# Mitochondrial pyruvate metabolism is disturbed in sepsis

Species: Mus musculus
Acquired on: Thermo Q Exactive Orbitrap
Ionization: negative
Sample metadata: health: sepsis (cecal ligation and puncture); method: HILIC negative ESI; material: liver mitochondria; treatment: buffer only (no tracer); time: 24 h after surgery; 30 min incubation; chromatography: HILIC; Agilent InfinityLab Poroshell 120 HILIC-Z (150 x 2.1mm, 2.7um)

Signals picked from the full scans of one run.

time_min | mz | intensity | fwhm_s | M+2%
14.73 | 188.913 | 5.0e5 | 26 | -
14.75 | 175.097 | 9.9e6 | 4 | -
14.75 | 156.066 | 1.1e6 | 54 | -
14.75 | 88.988 | 1.3e7 | 3 | -
14.77 | 113.061 | 1.2e6 | 57 | -
14.77 | 284.110 | 4.6e5 | 55 | -
14.81 | 147.030 | 2.1e6 | 6 | -
14.81 | 170.991 | 7.6e5 | 34 | -
14.82 | 173.082 | 5.1e6 | 64 | -
14.82 | 238.108 | 9.8e5 | 83 | -
14.85 | 442.047 | 1.4e6 | 20 | -
14.86 | 440.048 | 3.3e6 | 19 | -
14.87 | 145.050 | 4.5e6 | 45 | -
14.87 | 200.129 | 1.9e6 | 75 | -
14.87 | 293.113 | 9.4e5 | 19 | -
14.89 | 441.052 | 4.4e5 | 21 | -
14.91 | 71.014 | 8.8e5 | 99 | -
14.92 | 155.071 | 1.4e7 | 28 | -
14.93 | 171.910 | 4.9e5 | 41 | -
14.93 | 142.022 | 4.3e5 | 20 | -
14.94 | 97.029 | 2.5e6 | 27 | -
14.95 | 260.149 | 5.6e5 | 139 | -
14.95 | 99.006 | 5.5e5 | 116 | -
14.97 | 224.056 | 2.8e6 | 29 | -
14.97 | 113.022 | 1.3e6 | 129 | -
14.97 | 184.985 | 7.8e5 | 21 | -
14.98 | 111.081 | 8.6e6 | 45 | -
14.98 | 147.030 | 2.0e6 | 10 | -
15.00 | 156.075 | 1.4e6 | 44 | -
15.02 | 175.097 | 1.1e7 | 7 | -
15.02 | 237.074 | 4.5e5 | 24 | -
15.04 | 94.030 | 2.4e6 | 1416 | -
15.04 | 293.149 | 7.7e5 | 19 | -
15.05 | 205.035 | 2.1e6 | 23 | -
15.05 | 176.909 | 5.4e5 | 54 | -
15.06 | 175.097 | 1.1e7 | 3 | -
15.07 | 145.087 | 9.9e6 | 10 | -
15.10 | 147.030 | 2.1e6 | 7 | -
15.11 | 175.097 | 1.3e7 | 3 | -
15.11 | 145.087 | 1.2e7 | 21 | -
15.11 | 333.111 | 1.6e6 | 17 | -
15.11 | 257.102 | 4.5e5 | 29 | -
15.12 | 402.993 | 2.0e6 | 18 | -
15.15 | 232.978 | 5.2e5 | 116 | -
15.18 | 175.097 | 1.1e7 | 6 | -
15.18 | 130.944 | 1.0e7 | 39 | -
15.18 | 155.002 | 6.9e6 | 31 | -
15.18 | 147.030 | 2.0e6 | 3 | -
15.18 | 159.066 | 1.9e6 | 65 | -
15.18 | 177.040 | 1.4e6 | 49 | -
15.18 | 185.009 | 1.2e6 | 25 | -
15.18 | 191.056 | 9.2e5 | 237 | -
15.18 | 180.066 | 4.5e5 | 57 | -
15.21 | 208.134 | 2.9e6 | 101 | -
15.22 | 235.027 | 5.5e5 | 33 | -
15.23 | 223.019 | 9.3e5 | 130 | -
15.24 | 228.123 | 2.4e6 | 37 | -
15.24 | 272.113 | 1.7e6 | 37 | -
15.26 | 357.087 | 1.1e7 | 19 | 4
15.26 | 280.157 | 1.2e6 | 13 | -
15.26 | 300.180 | 1.1e6 | 64 | -
15.26 | 185.082 | 7.6e5 | 176 | -
15.27 | 240.160 | 8.0e5 | 61 | -
15.28 | 286.237 | 6.8e5 | 54 | -
15.28 | 140.035 | 5.7e5 | 37 | -
15.29 | 147.030 | 1.8e6 | 7 | -
15.35 | 302.159 | 6.1e5 | 77 | -
15.36 | 200.092 | 3.1e6 | 44 | -
15.36 | 186.113 | 1.6e6 | 105 | -
15.36 | 244.154 | 6.4e5 | 124 | -
15.40 | 243.134 | 5.8e5 | 20 | -
15.40 | 261.127 | 4.9e5 | 23 | -
15.42 | 156.103 | 5.1e6 | 204 | -
15.43 | 143.035 | 7.0e6 | 10 | -
15.45 | 127.076 | 1.8e6 | 122 | -
15.45 | 136.077 | 6.3e5 | 137 | -
15.46 | 145.087 | 9.8e6 | 3 | -
15.50 | 145.087 | 9.3e6 | 13 | -
15.51 | 280.157 | 2.7e6 | 16 | 5
15.52 | 219.050 | 6.4e5 | 74 | -
15.56 | 143.035 | 7.6e6 | 5 | -
15.58 | 664.117 | 6.7e5 | 21 | -
15.64 | 155.071 | 6.0e6 | 32 | -
15.64 | 147.030 | 1.2e6 | 11 | -
15.65 | 144.038 | 5.3e5 | 33 | -
15.69 | 130.944 | 1.1e7 | 11 | -
15.69 | 170.118 | 2.4e6 | 136 | -
15.70 | 143.035 | 8.4e6 | 19 | -
15.70 | 161.045 | 4.4e6 | 81 | -
15.70 | 99.045 | 1.9e6 | 33 | -
15.71 | 125.061 | 3.0e6 | 38 | -
15.74 | 226.071 | 2.1e6 | 33 | -
15.75 | 130.944 | 1.1e7 | 3 | -
15.75 | 121.029 | 4.3e6 | 59 | -
15.82 | 130.944 | 1.1e7 | 8 | -
15.82 | 161.009 | 4.7e5 | 27 | -
15.83 | 263.139 | 1.9e6 | 25 | -
15.85 | 99.081 | 8.7e5 | 56 | -
15.86 | 101.061 | 9.9e5 | 67 | -
15.87 | 173.009 | 4.4e6 | 25 | -
15.87 | 147.030 | 1.2e6 | 9 | -
15.92 | 141.017 | 1.1e7 | 9 | -
15.92 | 448.003 | 4.5e5 | 20 | -
15.93 | 100.934 | 7.5e6 | 57 | -
15.93 | 426.020 | 3.9e6 | 23 | -
15.98 | 130.944 | 1.1e7 | 5 | -
16.00 | 172.098 | 6.7e6 | 13 | -
16.03 | 130.944 | 1.2e7 | 5 | -
16.03 | 172.098 | 7.4e6 | 2 | -
16.03 | 147.030 | 1.4e6 | 38 | -
16.07 | 742.066 | 2.8e6 | 19 | -
16.11 | 130.944 | 1.1e7 | 2 | -
16.14 | 141.017 | 1.1e7 | 4 | -
16.16 | 157.087 | 1.1e7 | 7 | -
16.16 | 155.071 | 6.6e6 | 9 | -
16.18 | 159.102 | 9.3e6 | 10 | -
16.21 | 155.071 | 1.0e7 | 3 | -
16.21 | 298.068 | 2.4e6 | 20 | -
16.21 | 173.045 | 4.2e5 | 33 | -
16.22 | 157.087 | 1.3e7 | 6 | -
16.22 | 130.944 | 1.2e7 | 5 | -
16.23 | 131.071 | 1.9e6 | 51 | -
16.27 | 141.017 | 1.0e7 | 10 | -
16.27 | 172.098 | 8.4e6 | 9 | -
16.27 | 154.087 | 2.2e6 | 82 | -
16.28 | 130.944 | 1.2e7 | 8 | -
16.28 | 112.085 | 4.3e5 | 39 | -
16.36 | 175.061 | 7.1e6 | 8 | -
16.40 | 157.087 | 1.4e7 | 9 | -
16.49 | 141.017 | 1.1e7 | 16 | -
16.49 | 175.061 | 1.0e7 | 20 | 1
16.49 | 100.934 | 7.5e6 | 5 | -
16.49 | 258.133 | 2.0e6 | 44 | -
16.49 | 300.107 | 4.5e5 | 37 | -
16.50 | 270.133 | 2.8e6 | 59 | -
16.50 | 239.089 | 4.9e5 | 41 | -
16.55 | 130.944 | 1.1e7 | 5 | -
16.55 | 198.113 | 1.6e6 | 72 | -
16.57 | 289.184 | 4.5e5 | 95 | -
16.60 | 288.180 | 3.1e6 | 96 | -
16.60 | 369.274 | 4.7e5 | 33 | -
16.61 | 147.030 | 1.3e6 | 5 | -
16.66 | 111.009 | 1.8e6 | 34 | -
16.67 | 130.944 | 1.2e7 | 8 | -
16.67 | 159.030 | 1.1e7 | 14 | -
16.67 | 100.934 | 7.7e6 | 26 | -
16.67 | 97.029 | 1.3e6 | 42 | -
16.67 | 241.105 | 6.4e5 | 42 | -
16.68 | 115.040 | 5.8e6 | 455 | -
16.68 | 147.030 | 1.3e6 | 3 | -
16.68 | 125.024 | 9.8e5 | 66 | -
16.69 | 224.129 | 3.1e6 | 45 | -
16.72 | 147.030 | 1.1e6 | 3 | -
16.81 | 159.030 | 1.1e7 | 20 | 1
16.92 | 157.087 | 1.4e7 | 26 | -
16.92 | 161.045 | 4.3e6 | 27 | -
17.02 | 100.934 | 7.2e6 | 4 | -
17.03 | 129.056 | 8.7e6 | 22 | -
17.08 | 129.056 | 1.1e7 | 6 | -
17.10 | 159.103 | 1.3e7 | 16 | -
17.10 | 147.030 | 1.2e6 | 15 | -
17.14 | 284.113 | 8.1e5 | 40 | -
17.16 | 100.934 | 7.6e6 | 3 | -
17.17 | 129.056 | 1.1e7 | 41 | -
17.17 | 327.133 | 4.3e5 | 27 | -
17.22 | 141.017 | 1.0e7 | 10 | -
17.22 | 145.087 | 7.8e6 | 18 | -
17.22 | 144.066 | 6.2e6 | 43 | -
17.22 | 147.030 | 1.1e6 | 6 | -
17.22 | 130.059 | 7.3e5 | 82 | -
17.22 | 226.069 | 6.8e5 | 38 | -
17.23 | 130.944 | 1.2e7 | 23 | -
17.23 | 100.934 | 7.5e6 | 21 | -
17.42 | 130.944 | 1.2e7 | 22 | -
17.42 | 170.082 | 7.0e6 | 52 | -
17.43 | 286.128 | 1.2e6 | 43 | -
17.43 | 147.030 | 1.1e6 | 16 | -
17.46 | 145.087 | 8.9e6 | 6 | -
17.48 | 141.017 | 1.1e7 | 8 | -
17.51 | 171.085 | 6.5e5 | 48 | -
17.52 | 282.097 | 6.9e5 | 38 | -
17.53 | 145.087 | 9.8e6 | 22 | -
17.54 | 141.017 | 1.2e7 | 7 | -
17.58 | 352.156 | 1.8e6 | 258 | -
17.65 | 147.030 | 1.1e6 | 6 | -
17.68 | 165.019 | 1.3e6 | 30 | -
17.73 | 188.101 | 4.3e5 | 42 | -
17.77 | 159.066 | 1.4e6 | 63 | -
17.78 | 274.165 | 1.1e6 | 61 | -
17.81 | 129.056 | 1.1e7 | 21 | -
17.81 | 175.097 | 6.0e6 | 36 | -
17.81 | 187.097 | 4.0e6 | 87 | -
17.81 | 143.108 | 3.3e6 | 44 | -
17.81 | 182.118 | 1.6e6 | 49 | -
17.81 | 147.030 | 1.2e6 | 10 | -
17.81 | 167.035 | 1.1e6 | 26 | -
17.81 | 236.092 | 4.8e5 | 51 | -
17.84 | 130.944 | 1.2e7 | 9 | -
17.84 | 175.097 | 5.3e6 | 19 | -
17.84 | 286.165 | 2.2e6 | 59 | -
